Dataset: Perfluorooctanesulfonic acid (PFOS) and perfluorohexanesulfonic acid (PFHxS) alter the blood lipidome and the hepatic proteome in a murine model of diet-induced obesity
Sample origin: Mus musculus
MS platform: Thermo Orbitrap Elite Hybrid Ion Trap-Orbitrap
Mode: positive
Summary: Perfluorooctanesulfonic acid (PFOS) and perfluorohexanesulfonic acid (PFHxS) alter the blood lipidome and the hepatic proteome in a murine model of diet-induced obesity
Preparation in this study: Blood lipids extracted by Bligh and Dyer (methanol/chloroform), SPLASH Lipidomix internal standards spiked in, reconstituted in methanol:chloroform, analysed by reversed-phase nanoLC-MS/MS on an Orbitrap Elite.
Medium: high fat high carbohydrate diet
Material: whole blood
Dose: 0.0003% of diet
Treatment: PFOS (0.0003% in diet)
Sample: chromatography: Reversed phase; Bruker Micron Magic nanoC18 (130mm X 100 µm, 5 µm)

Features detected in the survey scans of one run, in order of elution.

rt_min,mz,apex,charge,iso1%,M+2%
44.96,429.527,1.1e3,-,-,-
44.96,404.943,1.1e3,-,-,-
44.96,647.183,9.9e2,-,-,-
44.96,529.156,9.1e2,-,-,-
45.03,382.045,1.3e4,1,19,19
45.03,653.123,1.3e4,1,48,45
45.03,623.039,1.3e4,1,50,28
45.03,855.204,9.6e3,1,87,-
45.03,969.245,9.2e3,-,-,-
45.03,469.117,8.5e3,1,30,22
45.03,782.567,8.1e3,1,36,14
45.03,580.105,6.2e3,-,-,-
45.03,1264.320,6.0e3,-,-,-
45.03,475.039,5.5e3,1,30,-
45.03,383.331,5.5e3,1,28,-
45.03,711.109,5.5e3,1,50,-
45.03,639.627,5.4e3,1,36,-
45.03,697.058,5.2e3,1,57,32
45.03,443.104,5.0e3,1,24,-
45.03,693.114,4.6e3,1,43,40
45.03,562.144,3.9e3,-,-,-
45.03,565.053,3.9e3,1,35,28
45.03,1021.236,3.8e3,1,102,-
45.03,639.070,3.5e3,1,52,-
45.03,435.078,3.5e3,-,-,-
45.03,457.083,3.3e3,-,-,-
45.03,370.085,3.0e3,-,-,-
45.03,365.320,2.9e3,-,-,-
45.03,363.022,2.9e3,-,-,-
45.03,442.011,2.9e3,-,-,-
45.03,1043.262,2.9e3,1,50,-
45.03,786.599,2.5e3,2,69,-
45.03,858.203,2.5e3,1,45,-
45.03,713.089,2.2e3,-,-,-
45.03,785.129,1.9e3,-,-,-
45.03,683.006,1.9e3,-,-,-
45.03,753.173,1.9e3,-,-,-
45.03,383.101,1.9e3,-,-,-
45.03,429.473,1.8e3,-,-,-
45.03,767.134,1.8e3,1,70,-
